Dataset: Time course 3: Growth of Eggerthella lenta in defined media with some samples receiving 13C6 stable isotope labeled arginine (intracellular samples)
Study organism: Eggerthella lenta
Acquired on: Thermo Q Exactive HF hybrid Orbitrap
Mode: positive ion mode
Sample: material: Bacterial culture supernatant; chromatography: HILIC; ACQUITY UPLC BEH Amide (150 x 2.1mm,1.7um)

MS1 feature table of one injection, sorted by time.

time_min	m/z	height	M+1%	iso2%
4.05	198.195	8.7e4	-	-
4.05	115.964	8.3e4	-	-
4.05	233.121	5.1e4	-	-
4.05	494.812	5.0e4	-	-
4.05	78.042	5.0e4	-	-
4.05	99.969	4.7e4	-	-
4.05	144.963	4.4e4	-	-
4.05	135.102	3.9e4	-	-
4.05	60.057	2.9e4	-	-
4.05	178.990	2.7e4	-	-
4.05	149.023	2.7e4	-	-
4.06	214.119	7.1e4	-	-
4.06	99.013	5.4e4	-	-
4.06	213.976	4.6e4	-	-
4.06	193.106	4.4e4	-	-
4.06	206.067	3.6e4	-	-
4.06	124.112	3.0e4	-	-
4.06	462.147	2.9e4	-	-
4.06	415.212	2.7e4	-	-
4.06	91.042	2.6e4	-	-
4.07	198.177	2.8e5	-	-
4.07	88.112	2.0e5	-	-
4.07	214.976	9.0e4	-	-
4.07	213.209	8.8e4	-	-
4.07	338.342	6.2e4	-	-
4.07	217.098	6.1e4	-	-
4.07	179.064	4.3e4	-	-
4.07	227.220	4.0e4	-	-
4.07	137.998	3.4e4	-	-
4.07	424.363	3.1e4	-	-
4.07	300.202	3.0e4	-	-
4.07	241.228	2.9e4	-	-
4.08	214.064	1.6e5	-	-
4.08	196.189	7.3e4	-	-
4.08	182.970	6.6e4	-	-
4.08	197.001	6.1e4	-	-
4.08	110.522	5.2e4	-	-
4.08	214.204	5.2e4	-	-
4.08	196.149	5.1e4	-	-
4.08	394.353	4.7e4	-	-
4.08	74.086	4.2e4	-	-
4.08	509.721	3.5e4	-	-
4.08	268.139	3.5e4	-	-
4.08	140.127	3.5e4	-	-
4.08	213.161	3.3e4	-	-
4.08	437.797	3.1e4	-	-
4.09	214.050	7.0e4	-	-
4.09	214.131	6.9e4	-	-
4.09	170.118	5.4e4	-	-
4.09	89.079	4.1e4	-	-
4.09	182.969	3.6e4	-	-
4.10	214.147	2.4e5	-	-
4.10	141.952	1.7e5	-	-
4.10	214.036	1.3e5	-	-
4.10	196.221	8.1e4	-	-
4.10	182.999	5.4e4	-	-
4.10	438.379	3.9e4	-	-
4.10	121.065	2.7e4	-	-
4.10	364.342	2.7e4	-	-
4.11	119.071	2.7e4	-	-
4.12	142.004	1.7e5	-	-
4.12	143.090	6.3e4	-	-
4.12	332.887	3.9e4	-	-
4.12	343.212	3.6e4	-	-
4.12	182.154	3.5e4	-	-
4.12	173.128	2.9e4	-	-
4.13	304.902	3.3e4	-	-
4.14	73.076	3.0e5	-	-
4.14	115.095	3.7e4	-	-
4.14	89.071	3.0e4	-	-
4.14	141.484	2.9e4	-	-
4.14	196.180	2.3e5	-	-
4.14	196.156	1.2e5	-	-
4.14	215.105	1.1e5	-	-
4.14	144.989	6.3e4	-	-
4.15	198.196	8.5e4	-	-
4.15	214.978	6.1e4	-	-
4.15	165.114	4.7e4	-	-
4.15	182.165	4.4e4	-	-
4.15	117.960	4.0e4	-	-
4.16	223.054	5.1e4	-	-
4.16	260.259	4.4e4	-	-
4.16	186.956	3.9e4	-	-
4.16	651.679	3.5e4	-	-
4.16	132.066	3.2e4	-	-
4.16	93.040	2.7e4	-	-
4.16	101.071	2.6e4	-	-
4.18	99.969	5.0e4	-	-
4.18	218.084	4.6e4	-	-
4.18	199.001	3.4e4	-	-
4.18	357.824	3.0e4	-	-
4.19	214.109	2.6e5	-	-
4.19	182.975	1.6e5	-	-
4.19	99.014	4.7e4	-	-
4.19	119.975	3.5e4	-	-
4.19	123.092	3.1e4	-	-
4.19	314.014	3.0e4	-	-
4.19	106.049	2.9e4	-	-
4.20	192.102	2.2e5	-	-
4.20	214.067	1.8e5	-	-
4.20	214.116	1.5e5	-	-
4.20	196.187	5.9e4	-	-
4.20	194.118	5.4e4	-	-
4.20	167.090	3.7e4	-	-
4.20	114.935	3.5e4	-	-
4.21	197.169	9.9e4	-	-
4.21	141.989	7.6e4	-	-
4.21	213.868	4.3e4	-	-
4.21	115.964	8.2e4	-	-
4.21	118.069	5.6e4	-	-
4.21	60.057	5.2e4	-	-
4.21	144.976	4.1e4	-	-
4.21	139.992	2.8e4	-	-
4.22	196.178	2.8e5	-	-
4.22	182.993	2.1e5	-	-
4.22	183.985	1.4e5	-	-
4.22	226.013	1.0e5	-	-
4.22	140.967	6.4e4	-	-
4.22	99.014	5.0e4	-	-
4.22	97.965	4.7e4	-	-
4.22	197.980	3.8e4	-	-
4.22	336.311	3.6e4	-	-
4.22	168.920	3.6e4	-	-
4.22	215.151	3.5e4	-	-
4.22	156.138	3.2e4	-	-
4.22	139.992	3.2e4	-	-
4.22	161.973	3.2e4	-	-
4.22	302.897	2.6e4	-	-
4.23	158.019	4.7e4	-	-
4.24	77.999	3.2e4	-	-
4.24	309.895	2.8e4	-	-
4.25	201.865	3.0e4	-	-
4.27	214.127	5.9e4	-	-
4.27	215.109	5.2e4	-	-
4.27	182.969	4.8e4	-	-
4.27	154.134	3.8e4	-	-
4.27	154.123	3.6e4	-	-
4.27	88.022	2.9e4	-	-
4.28	158.154	1.0e5	-	-
4.28	182.998	7.9e4	-	-
4.28	234.115	5.8e4	-	-
4.28	176.144	4.7e4	-	-
4.28	410.803	3.3e4	-	-
4.28	434.822	5.7e4	-	-
4.28	144.988	5.6e4	-	-
4.28	183.002	5.0e4	-	-
4.28	142.000	4.4e4	-	-
4.28	241.228	4.4e4	-	-
4.28	90.507	3.5e4	-	-
4.28	111.055	3.4e4	-	-
4.28	193.142	3.4e4	-	-
4.28	119.071	3.0e4	-	-
4.29	245.114	5.3e4	-	-
4.29	651.680	4.0e4	-	-
4.29	182.942	3.5e4	-	-
4.29	360.821	3.2e4	-	-
4.30	182.939	7.2e4	-	-
4.30	233.122	5.3e4	-	-
4.30	99.055	4.7e4	-	-
4.30	159.149	3.4e4	-	-
4.30	536.165	3.1e4	-	-
4.31	198.177	2.7e5	-	-
4.31	195.123	1.1e5	-	-
4.31	214.057	7.9e4	-	-
4.31	141.929	7.5e4	-	-
4.31	141.972	3.8e4	-	-
4.31	161.973	3.3e4	-	-
4.31	109.076	3.2e4	-	-
4.31	90.091	3.1e4	-	-
4.31	314.015	3.0e4	-	-
4.32	141.952	2.2e5	-	-
4.32	182.976	1.9e5	-	-
4.32	197.168	1.1e5	-	-
4.32	196.219	7.5e4	-	-
4.32	99.948	6.4e4	-	-
4.32	183.032	6.1e4	-	-
4.32	140.967	6.1e4	-	-
4.32	100.039	4.2e4	-	-
4.32	110.060	4.0e4	-	-
4.32	356.044	3.5e4	-	-
4.32	101.071	3.2e4	-	-
4.32	181.133	3.0e4	-	-
4.32	313.905	3.0e4	-	-
4.32	182.022	2.9e4	-	-
4.33	214.112	2.1e5	-	-
4.33	214.064	1.3e5	-	-
4.33	160.970	1.0e5	-	-
4.33	355.877	6.7e4	-	-
4.33	60.058	6.6e4	-	-
4.33	300.202	5.3e4	-	-
4.33	176.960	5.0e4	-	-
4.33	213.974	5.0e4	-	-
4.33	214.203	4.5e4	-	-
4.33	117.139	4.2e4	-	-
4.33	146.096	4.0e4	-	-
4.33	73.084	4.0e4	-	-
4.33	141.484	3.6e4	-	-
4.33	188.107	3.5e4	-	-
4.33	80.050	3.4e4	-	-
4.33	182.166	3.2e4	-	-
4.33	89.079	2.8e4	-	-
4.33	82.228	2.6e4	-	-
4.34	219.048	5.0e4	-	-
4.34	133.927	4.6e4	-	-
4.34	109.022	4.2e4	-	-
4.34	98.966	2.6e4	-	-
4.35	198.177	2.7e5	-	-
4.35	214.144	2.3e5	-	-
4.35	214.116	1.4e5	-	-
4.35	230.248	8.2e4	-	-
4.35	462.147	3.5e4	-	-
4.35	183.008	3.1e4	-	-
4.35	145.989	3.1e4	-	-
4.36	237.232	1.1e5	-	-
4.36	214.060	7.4e4	-	-
4.36	99.014	6.7e4	-	-
4.36	144.989	6.2e4	-	-
4.36	180.150	4.2e4	-	-
4.36	182.154	3.5e4	-	-
4.37	239.149	7.1e4	-	-
4.38	196.145	3.5e4	-	-
4.38	316.797	2.7e4	-	-
4.39	232.114	4.3e4	-	-
4.39	139.993	3.3e4	-	-
4.39	198.133	3.0e4	-	-
4.39	179.064	2.7e4	-	-
4.40	435.820	6.3e4	-	-
4.40	198.160	4.2e4	-	-
4.40	142.435	3.6e4	-	-
4.40	156.138	3.6e4	-	-
4.40	182.292	3.5e4	-	-
4.40	201.865	3.5e4	-	-
4.40	74.101	3.4e4	-	-
4.40	196.944	3.1e4	-	-
4.40	183.685	3.1e4	-	-
4.40	344.228	3.0e4	-	-
4.40	293.883	2.8e4	-	-
4.40	141.485	2.6e4	-	-
4.40	404.300	2.6e4	-	-
4.41	100.932	2.8e5	-	-
4.41	214.053	8.1e4	-	-
4.41	214.123	7.5e4	-	-
4.41	196.119	7.5e4	-	-
4.41	214.130	6.9e4	-	-
4.41	304.902	5.4e4	-	-
4.41	200.074	3.7e4	-	-
4.41	87.093	3.6e4	-	-
4.41	221.994	3.4e4	-	-
4.41	126.955	3.1e4	-	-
4.41	390.798	3.0e4	-	-
4.42	214.031	3.1e5	-	-
4.42	183.985	1.1e5	-	-
4.42	198.196	8.8e4	-	-
4.42	64.016	4.5e4	-	-
4.42	343.212	4.3e4	-	-
4.42	148.098	3.9e4	-	-
4.42	481.725	3.4e4	-	-
4.44	410.803	3.2e4	-	-
4.44	149.023	2.7e4	-	-
4.45	206.067	3.9e4	-	-
4.45	137.999	3.5e4	-	-
4.45	101.071	3.4e4	-	-
4.45	302.916	3.2e4	-	-
4.46	94.065	1.5e5	-	-
4.47	141.953	2.5e5	-	-
4.47	114.956	1.5e5	-	-
4.47	169.977	6.8e4	-	-
4.47	74.085	6.2e4	-	-
4.47	536.727	4.7e4	-	-
4.47	73.084	4.7e4	-	-
4.47	337.121	4.1e4	-	-
4.47	77.999	3.9e4	-	-
4.47	254.223	3.4e4	-	-
4.48	214.147	3.1e5	-	-
4.48	214.119	1.2e5	-	-
4.48	233.122	6.0e4	-	-
4.48	193.106	3.3e4	-	-
4.48	97.987	2.6e4	-	-
4.49	217.098	6.5e4	-	-
4.49	190.123	5.2e4	-	-
4.49	183.033	4.9e4	-	-
4.49	156.138	4.8e4	-	-
4.49	114.935	4.3e4	-	-
4.49	542.701	3.6e4	-	-
4.49	146.097	3.5e4	-	-
4.49	117.960	3.4e4	-	-
4.49	142.985	2.6e4	-	-
4.50	136.062	2.5e5	-	-
4.50	392.792	1.8e5	-	-
4.50	538.723	1.3e5	-	-
4.50	141.927	9.5e4	-	-
4.50	332.911	8.9e4	-	-
4.50	196.121	7.5e4	-	-
4.50	182.941	6.2e4	-	-
4.50	198.135	3.5e4	-	-
4.50	169.170	3.5e4	-	-
4.50	390.798	3.4e4	-	-
4.50	145.990	3.4e4	-	-
4.50	139.993	3.2e4	-	-
4.50	73.089	2.8e4	-	-
4.50	380.338	2.8e4	-	-
4.51	405.824	1.0e5	-	-
4.51	195.186	8.7e4	-	-
4.51	155.974	7.2e4	-	-
4.51	115.964	7.2e4	-	-
4.51	60.058	6.7e4	-	-
4.51	181.170	5.5e4	-	-
4.51	438.379	5.3e4	-	-
4.51	248.863	5.1e4	-	-
4.51	99.013	5.1e4	-	-
4.51	88.968	3.9e4	-	-
4.51	184.134	3.7e4	-	-
4.52	141.952	2.5e5	-	-
4.52	141.989	9.5e4	-	-
4.53	214.070	3.0e5	-	-
4.53	214.977	1.0e5	-	-
4.53	213.208	1.0e5	-	-
4.53	214.126	9.0e4	-	-
4.53	196.220	7.2e4	-	-
4.53	258.886	7.0e4	-	-
4.53	494.812	3.2e4	-	-
4.53	167.090	3.0e4	-	-
4.54	326.920	2.6e5	-	-
4.54	215.105	1.1e5	-	-
4.54	140.967	6.8e4	-	-
4.54	131.163	4.9e4	-	-
4.54	336.311	3.3e4	-	-
4.54	198.237	3.3e4	-	-
4.55	141.965	2.6e5	-	-
4.55	264.873	2.3e5	-	-
4.55	182.995	2.2e5	-	-
4.55	198.196	9.3e4	-	-
4.55	141.969	9.0e4	-	-
4.55	141.990	8.9e4	-	-
4.55	183.000	8.8e4	-	-
4.55	214.057	7.4e4	-	-
4.55	97.973	5.3e4	-	-
4.55	462.146	4.3e4	-	-
4.55	371.316	4.2e4	-	-
4.55	64.016	4.0e4	-	-
4.55	540.724	3.9e4	-	-
4.55	118.069	3.6e4	-	-
4.55	394.793	3.1e4	-	-
4.56	128.951	3.0e5	-	-
4.56	198.177	2.6e5	-	-
4.56	141.953	2.6e5	-	-
4.56	137.988	1.1e5	-	-
4.56	214.064	8.7e4	-	-
4.56	118.943	8.3e4	-	-
4.56	154.123	3.4e4	-	-
4.56	187.017	3.2e4	-	-
4.56	119.975	3.1e4	-	-
4.57	111.984	7.7e4	-	-
4.57	99.969	5.1e4	-	-
4.57	164.107	5.0e4	-	-
4.57	309.895	4.7e4	-	-
4.57	272.903	4.5e4	-	-
4.57	154.134	4.1e4	-	-
4.57	197.980	3.6e4	-	-
4.57	117.110	3.4e4	-	-
4.57	111.055	3.2e4	-	-
4.58	359.819	2.9e5	-	-
4.58	330.916	2.6e5	-	-
4.58	182.975	2.0e5	-	-
4.58	303.904	1.4e5	-	-
4.58	364.798	1.3e5	-	-
4.58	651.680	5.6e4	-	-
4.58	336.803	5.3e4	-	-
4.58	183.683	3.6e4	-	-
4.58	101.071	3.5e4	-	-
4.59	214.035	2.0e5	-	-
4.59	291.885	1.6e5	-	-
4.59	141.929	6.4e4	-	-
4.59	407.824	6.1e4	-	-
4.59	505.749	5.3e4	-	-
4.59	161.973	4.9e4	-	-
4.59	182.292	3.2e4	-	-
4.59	141.484	2.9e4	-	-
4.59	179.064	2.6e4	-	-
4.60	183.030	8.1e4	-	-
4.60	97.965	5.4e4	-	-
4.60	196.145	3.7e4	-	-
4.60	176.144	3.2e4	-	-
4.60	368.794	3.0e4	-	-
4.61	363.790	5.0e4	-	-
4.61	302.305	4.8e4	-	-
4.61	542.700	3.9e4	-	-
4.61	98.937	3.5e4	-	-
4.61	360.820	2.9e4	-	-
4.62	197.001	8.2e4	-	-
4.62	306.902	8.0e4	-	-
4.62	208.170	4.6e4	-	-
4.62	132.099	3.9e4	-	-
4.62	221.993	3.6e4	-	-
4.62	146.097	3.4e4	-	-
4.64	214.116	1.4e5	-	-
4.64	214.060	9.4e4	-	-
4.64	74.108	6.7e4	-	-
4.65	200.075	5.3e4	-	-
4.65	184.134	3.5e4	-	-
